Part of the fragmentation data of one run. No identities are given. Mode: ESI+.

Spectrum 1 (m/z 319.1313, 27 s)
MZ	Height
84.074	376
86.096	448
100.076	424
130.092	405
136.062	1047
138.035	557
206.082	600
219.101	481
221.128	714
227.100	552
237.120	467
249.125	2081
250.131	524
253.100	443
283.109	1600
301.121	10000
302.120	1110
303.121	629
317.179	362
319.132	4294

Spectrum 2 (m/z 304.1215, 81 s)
MZ	Height
83.050	454
101.059	546
102.063	436
129.028	534
131.004	655
139.023	626
154.087	804
180.103	2010
192.091	505
194.119	557
204.072	1287
206.083	1235
210.114	804
222.113	931
226.102	517
238.091	1637
242.881	477
256.098	649
286.109	1896
287.116	649
288.113	592
304.122	10000

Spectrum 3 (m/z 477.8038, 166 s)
MZ	Height
86.061	1757
87.064	419
146.058	446
153.101	2294
154.087	10000
155.089	1021
171.111	1573
172.097	4270
189.121	1096
238.154	521
239.136	934
255.055	451
256.162	795
257.148	660
298.688	505
324.197	1670
453.051	596

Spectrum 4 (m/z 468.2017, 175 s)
MZ	Height
107.051	466
122.095	545
124.112	8237
125.116	821
142.122	5142
147.044	2163
152.070	576
163.040	1729
164.069	496
213.085	613
235.075	1471
239.088	527
261.056	625
269.074	484
279.066	3230
287.060	472
288.158	833
292.080	551
304.148	502
420.179	1342
448.173	711
466.188	8945
468.203	10000

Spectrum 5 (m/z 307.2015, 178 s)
MZ	Height
110.074	469
120.081	5757
121.085	1110
146.060	5410
147.069	487
164.072	1123
166.085	1685
199.005	623
263.018	469
265.094	598
277.098	1104
288.070	679
305.092	10000
307.202	6763

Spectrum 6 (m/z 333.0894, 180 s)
MZ	Height
131.049	283
147.035	292
157.066	307
162.055	386
163.039	349
165.052	331
167.086	365
169.071	563
171.079	997
185.093	377
195.079	1711
196.080	428
197.100	286
198.068	555
199.075	383
213.090	1425
214.092	557
215.069	262
223.075	1323
224.077	295
226.057	1088
240.081	268
241.054	527
241.086	10000
242.089	1865
243.092	320
259.085	771
263.077	280
269.084	958
285.071	307
287.082	3813
288.084	877
289.096	2983
290.103	792
331.164	359
333.085	2861

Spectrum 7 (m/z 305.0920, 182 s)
MZ	Height
107.049	527
120.083	451
130.064	511
144.074	582
146.060	496
195.035	456
196.100	638
211.047	602
213.042	871
217.089	643
235.108	739
239.072	400
245.046	577
259.083	400
265.122	795
267.113	405
285.118	750
287.099	592
288.073	613
289.117	866
305.092	10000

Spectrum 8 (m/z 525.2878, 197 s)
MZ	Height
84.082	338
137.058	351
147.048	431
165.056	283
181.049	369
228.100	247
243.084	229
255.127	618
265.109	356
265.142	654
267.154	551
273.132	234
279.112	595
281.107	629
281.139	743
281.175	262
283.120	2917
285.071	374
297.077	260
299.117	584
300.130	242
301.132	1309
317.128	2142
318.134	229
319.142	2036
320.145	262
337.150	345
403.065	229
429.087	286
491.265	325
505.242	366
507.258	720
508.267	301
509.276	1315
510.271	278
525.287	10000

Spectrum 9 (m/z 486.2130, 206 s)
MZ	Height
107.051	531
124.113	2798
133.064	706
139.037	500
142.120	999
153.018	2074
227.166	531
255.109	562
261.038	518
267.155	1324
271.067	544
287.131	537
288.160	756
315.124	475
319.117	531
333.091	475
345.153	1268
362.160	487
381.101	487
382.203	724
405.094	512
421.101	581
424.211	706
425.225	475
442.220	931
468.199	1449
469.204	1255
486.211	10000

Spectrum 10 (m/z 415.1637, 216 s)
MZ	Height
123.041	595
133.073	254
153.023	379
171.033	292
180.102	263
187.045	272
189.038	315
190.113	246
207.057	280
209.049	1284
210.052	234
215.088	231
225.073	263
227.060	4719
228.063	639
245.069	10000
246.072	1223
247.075	390
249.050	251
263.079	5796
264.083	714
265.078	463
267.120	335
281.091	486
286.103	251
297.101	231
298.106	353
324.128	318
327.058	381
352.120	303
357.073	246
385.061	526
387.080	234
398.121	367
413.251	520
415.162	526

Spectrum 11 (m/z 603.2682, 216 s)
MZ	Height
123.044	663
129.102	549
137.056	963
142.122	592
165.052	1056
167.074	763
209.077	606
227.060	2925
242.151	1013
245.069	4194
246.074	877
253.141	571
263.080	8657
264.085	1483
271.117	542
275.137	863
281.094	1262
295.097	828
303.139	585
313.188	620
329.156	542
339.136	735
345.143	592
350.095	1148
353.103	714
355.083	620
375.078	649
387.079	820
402.194	663
405.085	728
415.166	10000
416.164	3074
417.167	613
419.170	813
447.176	991
589.266	571

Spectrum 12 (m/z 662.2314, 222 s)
MZ	Height
225.091	147
249.092	468
253.086	307
267.102	1884
268.105	338
277.086	207
285.112	248
295.097	10000
296.100	1923
297.103	244
313.107	1271
314.111	252

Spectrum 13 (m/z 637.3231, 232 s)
MZ	Height
142.086	254
148.074	157
208.100	146
245.129	335
257.132	216
261.125	149
271.143	313
285.158	143
287.140	3640
288.142	554
289.112	181
289.152	183
303.132	424
305.150	3687
306.150	510
315.132	271
327.138	324
329.157	174
343.165	3960
344.173	10000
345.176	2834
346.181	411
434.198	174
468.211	366
468.244	397
469.255	2019
470.263	813
471.259	150
489.117	285
495.193	146
512.238	1422
513.245	396
533.112	517
534.110	248
635.283	163
637.323	3999

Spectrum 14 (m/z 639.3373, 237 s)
MZ	Height
123.043	844
140.071	1646
148.077	1149
163.038	773
168.102	1107
180.102	865
208.097	1255
223.097	794
245.133	1646
246.133	752
257.130	1320
286.131	964
287.140	10000
288.142	9595
289.144	1660
303.135	1858
304.138	1660
305.150	6792
306.154	6948
307.162	1205
311.134	872
313.121	865
321.181	1958
327.135	929
333.063	4207
344.167	922
345.179	4666
346.175	880
379.149	731
433.197	794
470.266	5640
471.272	1744
512.245	1021
514.256	4561
515.258	830
639.340	7964

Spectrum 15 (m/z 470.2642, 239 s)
MZ	Height
99.044	252
123.043	364
130.049	281
147.122	243
163.078	256
164.071	249
166.087	978
178.089	307
180.100	297
188.107	390
194.080	406
197.072	355
210.112	466
249.111	243
267.116	246
283.112	278
285.154	444
286.175	310
303.165	447
315.054	275
330.159	284
344.171	463
345.181	10000
346.185	2659
347.181	262
359.082	300
361.104	243
377.144	361
379.032	246
470.264	6509

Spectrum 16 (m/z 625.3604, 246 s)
MZ	Height
287.948	149
289.943	124
301.157	227
329.149	181
331.954	201
343.165	235
344.173	840
345.177	192
351.961	136
393.972	342
413.978	149
415.974	195
455.990	240
468.250	1750
469.254	670
470.257	111
475.995	344
477.989	537
478.990	108
540.006	1233
541.008	280
558.019	428
559.023	109
593.334	1224
594.337	507
595.341	112
622.029	10000
623.033	2427

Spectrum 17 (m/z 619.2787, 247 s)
MZ	Height
125.992	250
204.973	288
245.941	266
247.935	353
248.981	324
269.937	414
274.931	247
287.950	389
289.945	901
290.005	312
290.925	396
291.938	418
311.945	435
329.960	618
331.953	1246
333.949	478
351.961	684
352.945	247
353.956	759
354.934	308
373.962	427
393.972	2310
395.965	554
413.977	1547
415.974	1449
455.988	2217
457.979	505
475.995	2461
477.989	3640
478.988	290
519.995	316
540.005	10000
541.015	956
558.017	3755
559.019	276
602.025	306

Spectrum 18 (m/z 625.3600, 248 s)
MZ	Height
289.943	100
301.156	281
331.957	152
343.167	287
344.173	781
345.176	167
351.956	111
393.969	331
413.977	166
415.972	184
455.987	219
468.250	1879
469.254	597
470.253	126
475.992	353
477.990	461
540.007	1237
541.010	260
558.017	326
593.332	1440
594.335	568
621.904	114
622.029	10000
623.033	2327

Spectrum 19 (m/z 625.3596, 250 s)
MZ	Height
331.954	161
351.959	136
393.969	296
413.980	161
415.970	157
455.987	248
468.251	252
469.252	123
475.994	291
477.989	491
540.007	1265
541.010	229
558.016	449
593.337	169
594.333	110
622.028	10000
623.031	2129

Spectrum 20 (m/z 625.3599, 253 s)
MZ	Height
287.946	133
301.152	201
329.150	139
331.956	212
343.166	280
344.173	776
345.176	198
351.958	118
393.971	301
413.975	203
415.971	144
455.986	347
457.991	107
468.249	1915
469.252	534
470.259	118
475.993	297
477.988	468
540.007	1229
541.009	327
558.019	454
559.017	108
593.333	1543
594.337	667
595.336	115
622.028	10000
623.032	2485

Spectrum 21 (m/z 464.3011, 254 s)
MZ	Height
146.062	376
176.109	363
187.076	328
204.042	416
243.106	344
257.123	356
265.104	352
273.038	3679
274.047	336
277.080	359
284.147	332
285.163	411
287.063	392
294.198	396
297.131	332
302.042	919
313.194	451
344.179	344
389.068	336
401.194	367
403.049	363
407.081	647
436.192	328
445.268	304
450.087	348
464.299	10000

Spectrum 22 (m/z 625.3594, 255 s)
MZ	Height
289.945	101
331.957	181
344.172	283
393.970	259
413.975	198
415.974	230
455.986	232
468.248	522
469.254	212
475.994	286
477.989	568
540.006	1353
541.008	232
558.017	425
593.334	427
594.339	162
622.029	10000
623.032	2300

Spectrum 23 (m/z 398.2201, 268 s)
MZ	Height
107.049	9482
108.051	605
112.110	547
119.082	239
121.066	1047
123.040	488
123.081	252
126.091	276
128.069	239
129.139	571
135.119	264
139.073	261
145.101	298
147.043	599
149.061	467
157.022	325
205.136	322
206.117	10000
207.118	1422
208.121	362
209.082	635
217.119	236
220.132	239
233.143	396
260.161	279
277.190	3508
278.195	641

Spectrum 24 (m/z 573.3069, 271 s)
MZ	Height
120.080	569
123.044	690
128.106	504
137.059	723
148.075	1844
161.056	531
227.155	657
239.157	1046
240.163	701
241.170	1609
243.187	1851
254.183	657
255.120	553
255.186	10000
256.189	2605
257.191	920
268.157	526
269.130	1084
287.111	657
287.139	1265
289.153	553
295.159	542
303.133	460
311.138	750
313.117	1002
357.171	504
360.204	580
375.227	509
389.247	2732
390.251	1024
421.234	624
483.174	498
555.293	2949
556.302	1024
571.313	498
573.307	2803

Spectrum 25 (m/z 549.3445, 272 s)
MZ	Height
133.063	101
227.154	211
241.167	139
261.107	109
271.146	103
285.169	102
299.175	4565
300.114	105
300.183	10000
301.186	1779
302.194	239
307.154	178
424.261	1137
425.265	1785
426.271	515
427.281	110
549.345	2671

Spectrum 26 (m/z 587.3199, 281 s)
MZ	Height
107.081	731
123.040	799
137.058	524
148.078	818
179.069	630
181.083	768
191.068	568
197.084	812
227.142	599
239.154	855
242.182	531
243.183	1835
254.179	537
255.123	524
255.185	10000
256.189	2559
269.130	799
283.146	1030
289.163	911
297.136	687
299.147	562
313.058	599
313.119	605
323.139	612
327.169	699
329.151	1573
369.154	668
388.240	668
389.243	699
403.189	624
448.190	1005
555.296	4302
556.295	1161
557.303	1017
585.272	1011
587.316	1423

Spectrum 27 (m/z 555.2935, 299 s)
MZ	Height
123.041	1041
147.115	518
181.084	1412
193.084	541
195.102	558
227.152	552
243.186	971
255.126	808
255.185	5957
256.190	1791
266.140	541
267.153	1483
269.132	640
279.153	558
293.135	610
295.112	529
295.151	640
311.142	1174
313.114	1238
329.158	762
344.214	547
372.209	1232
374.171	547
386.230	889
387.232	5967
388.237	4187
389.241	2094
418.214	1401
432.190	5371
433.194	1431
480.252	750
538.421	599
552.240	634
552.434	529
553.278	10000
555.289	1814

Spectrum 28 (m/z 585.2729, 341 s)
MZ	Height
123.043	2002
125.061	751
163.077	757
181.083	688
197.078	709
204.084	966
253.093	528
313.160	834
339.099	806
427.222	542
437.196	1438
453.190	660
482.226	591
495.259	653
537.245	924
539.253	653
555.263	1633
556.264	598
565.242	1042
567.260	626
569.240	792
583.248	1098
585.272	10000

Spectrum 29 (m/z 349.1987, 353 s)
MZ	Height
123.081	770
160.120	468
347.184	521
349.199	10000

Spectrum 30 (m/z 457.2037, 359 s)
MZ	Height
121.102	606
123.042	348
123.119	466
135.117	343
137.058	865
139.077	471
149.130	343
161.136	568
170.053	343
181.085	678
187.148	487
188.975	754
197.080	432
201.167	356
215.178	327
233.154	589
247.170	453
281.182	763
285.241	1170
295.190	945
299.190	1403
300.197	551
313.205	1603
314.207	356
317.201	2595
327.185	348
329.157	352
359.157	1166
377.166	5298
378.173	483
395.176	10000
396.181	1793
397.179	369
413.185	3340
414.191	538
431.201	411

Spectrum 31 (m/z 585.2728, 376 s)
MZ	Height
123.042	1552
175.024	653
181.088	571
195.098	809
197.080	782
207.100	721
237.109	565
266.139	681
267.116	578
295.155	1014
309.128	681
311.142	1592
342.156	592
397.211	1034
408.231	1375
409.185	687
413.164	592
416.210	578
424.254	599
434.211	1000
453.184	592
457.221	905
485.221	10000
486.224	2844
487.220	619
488.228	571
510.226	823
511.235	2449
512.222	1021
528.236	6475
529.242	2422
530.246	857
558.005	694
582.246	1626
583.248	1470
585.273	2408

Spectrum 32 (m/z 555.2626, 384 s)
MZ	Height
123.041	760
137.059	647
175.025	704
179.108	654
181.085	839
197.079	647
207.067	583
221.114	732
237.111	555
253.111	1259
265.099	796
289.135	547
315.152	590
425.223	746
483.270	1244
527.265	952
555.258	10000

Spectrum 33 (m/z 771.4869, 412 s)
MZ	Height
97.062	215
123.044	455
137.057	465
139.073	286
197.076	251
237.109	199
271.112	248
385.182	212
771.487	10000

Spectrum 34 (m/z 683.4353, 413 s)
MZ	Height
123.040	197
179.065	192
209.083	182
211.091	211
235.092	131
237.107	223
251.071	137
271.119	138
305.144	147
323.145	151
681.442	133
683.434	10000

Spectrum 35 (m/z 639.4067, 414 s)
MZ	Height
123.041	225
137.059	136
209.069	116
221.116	148
253.106	122
315.182	156
367.168	129
507.292	133
637.311	173
639.407	10000

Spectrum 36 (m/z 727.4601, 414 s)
MZ	Height
95.051	319
123.039	291
137.055	277
221.118	309
239.086	280
385.183	270
425.224	330
455.188	277
727.458	10000

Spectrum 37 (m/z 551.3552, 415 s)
MZ	Height
121.063	163
137.055	157
181.120	206
193.080	201
195.101	163
197.079	238
279.126	191
307.149	155
311.149	151
336.175	165
450.240	202
453.232	167
479.280	163
509.204	159
509.256	863
510.256	379
522.224	236
523.219	187
526.290	202
549.296	183
549.391	171
551.354	10000

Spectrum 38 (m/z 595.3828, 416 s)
MZ	Height
93.069	243
181.083	478
182.081	221
197.054	210
209.083	230
211.094	227
247.090	238
255.119	301
257.069	208
269.134	282
295.119	268
295.161	246
479.311	213
506.243	216
511.237	361
521.262	301
565.246	2181
566.247	475
595.383	10000

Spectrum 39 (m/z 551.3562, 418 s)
MZ	Height
181.080	552
199.089	617
253.102	696
305.206	560
509.246	1055
510.250	969
549.351	739
551.357	10000

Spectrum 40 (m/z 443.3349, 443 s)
MZ	Height
123.042	280
137.060	274
138.067	166
138.904	147
147.120	162
181.085	206
189.045	160
197.077	428
237.154	171
238.116	162
251.125	181
261.130	148
443.335	10000

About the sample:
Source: Ceratotherium simum simum
Acquired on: maXis
Study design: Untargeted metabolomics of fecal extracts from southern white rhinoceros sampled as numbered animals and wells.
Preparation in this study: Fecal extracts from a standard methanol extraction; C18 reversed-phase UHPLC with positive-mode LC-MS/MS on a Bruker maXis Impact.
Sample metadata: method: C18 RP-UHPLC, positive mode, Bruker maXis Impact; material: feces; extract: methanol
Project: SD Zoo - TheWilds - Maxis
Repository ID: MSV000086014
